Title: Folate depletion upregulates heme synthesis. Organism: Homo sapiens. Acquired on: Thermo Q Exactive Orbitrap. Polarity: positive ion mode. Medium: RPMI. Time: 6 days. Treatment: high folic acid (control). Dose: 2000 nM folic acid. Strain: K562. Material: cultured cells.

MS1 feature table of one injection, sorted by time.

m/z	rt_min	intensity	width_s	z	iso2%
178.071	3.15	1.2e6	26	-	-
314.087	3.15	8.7e5	17	-	-
272.040	3.15	8.4e5	17	-	-
327.082	3.15	6.1e5	15	-	-
214.035	3.15	5.8e5	22	-	-
140.082	3.15	5.0e5	13	-	-
208.108	3.15	4.5e5	15	-	-
177.059	3.15	4.4e5	15	-	-
146.981	3.15	4.1e5	13	-	-
431.080	3.15	3.9e5	13	-	-
340.114	3.15	3.8e5	24	-	-
264.108	3.15	3.6e5	43	-	-
409.098	3.15	3.3e5	15	-	-
88.039	3.15	3.3e5	15	-	-
326.049	3.15	3.1e5	15	-	-
412.109	3.15	3.0e5	24	-	-
309.129	3.15	3.0e5	17	-	-
304.067	3.15	2.7e5	17	-	-
360.093	3.15	2.6e5	17	-	-
306.082	3.15	2.6e5	28	-	-
382.135	3.15	2.5e5	13	-	-
282.061	3.15	2.4e5	15	-	-
297.072	3.15	2.4e5	15	-	-
310.056	3.15	2.3e5	13	-	-
211.181	3.15	2.3e5	19	-	-
326.087	3.15	2.2e5	30	-	-
161.092	3.15	2.1e5	13	-	-
129.066	3.15	1.9e5	17	-	-
382.099	3.15	1.8e5	15	-	-
130.087	3.15	1.7e5	11	-	-
259.093	3.19	1.4e6	19	-	-
294.082	3.19	9.5e5	34	-	-
144.982	3.19	8.5e5	17	-	-
132.066	3.19	6.6e5	13	-	-
175.072	3.19	5.9e5	26	-	-
230.103	3.19	5.6e5	17	-	-
296.061	3.19	4.8e5	11	-	-
319.129	3.19	4.6e5	13	-	-
279.145	3.19	4.0e5	17	-	-
218.083	3.19	3.8e5	9	-	-
200.092	3.19	3.3e5	22	-	-
316.065	3.19	2.6e5	37	-	-
308.098	3.19	2.6e5	19	-	-
303.082	3.19	2.5e5	26	-	-
217.118	3.19	2.4e5	15	-	-
240.087	3.19	2.1e5	13	-	-
408.114	3.19	2.0e5	11	-	-
160.024	3.19	1.8e5	9	-	-
282.109	3.19	1.8e5	15	-	-
331.002	3.19	1.7e5	13	-	-
172.134	3.19	1.5e5	17	-	-
143.082	3.22	1.6e6	15	-	-
198.076	3.22	1.5e6	17	-	-
261.061	3.22	1.5e6	19	-	-
274.092	3.22	1.3e6	19	-	-
187.024	3.22	1.2e6	13	-	-
217.035	3.22	1.1e6	13	-	-
285.072	3.22	1.1e6	22	1	-
189.087	3.22	7.2e5	15	-	-
97.076	3.22	7.0e5	13	-	-
116.071	3.22	5.5e5	32	-	-
212.103	3.22	5.3e5	15	-	-
289.056	3.22	4.2e5	24	-	-
334.114	3.22	4.1e5	37	-	-
196.108	3.22	4.0e5	17	-	-
338.156	3.22	3.7e5	9	-	-
236.103	3.22	3.4e5	11	-	-
159.077	3.22	3.2e5	19	-	-
293.098	3.22	3.2e5	11	-	-
146.081	3.22	3.1e5	9	-	-
313.103	3.22	3.0e5	41	-	-
339.264	3.22	2.9e5	37	-	-
184.108	3.22	2.9e5	11	-	-
190.108	3.22	2.8e5	49	-	-
198.088	3.22	2.8e5	11	-	-
323.145	3.22	2.4e5	32	-	-
368.119	3.22	2.4e5	15	-	-
424.146	3.22	2.1e5	13	-	-
281.135	3.22	2.1e5	15	-	-
243.061	3.22	1.9e5	19	-	-
180.066	3.22	1.6e5	9	-	-
172.061	3.26	1.6e6	26	-	-
262.092	3.26	1.6e6	19	-	-
137.035	3.26	1.2e6	19	-	-
126.055	3.26	1.1e6	13	-	-
194.093	3.26	1.0e6	15	-	-
276.071	3.26	9.0e5	39	-	-
95.061	3.26	6.2e5	13	-	-
245.063	3.26	4.7e5	17	-	-
339.140	3.26	3.9e5	24	-	-
352.124	3.26	3.8e5	26	-	-
356.119	3.26	3.6e5	30	-	-
153.030	3.26	3.5e5	17	-	-
128.034	3.26	3.1e5	43	-	-
176.035	3.26	3.0e5	9	-	-
169.050	3.26	2.5e5	17	-	-
280.103	3.26	2.5e5	26	-	-
366.140	3.26	2.5e5	17	-	-
315.130	3.26	2.5e5	15	-	-
221.104	3.26	2.4e5	11	-	-
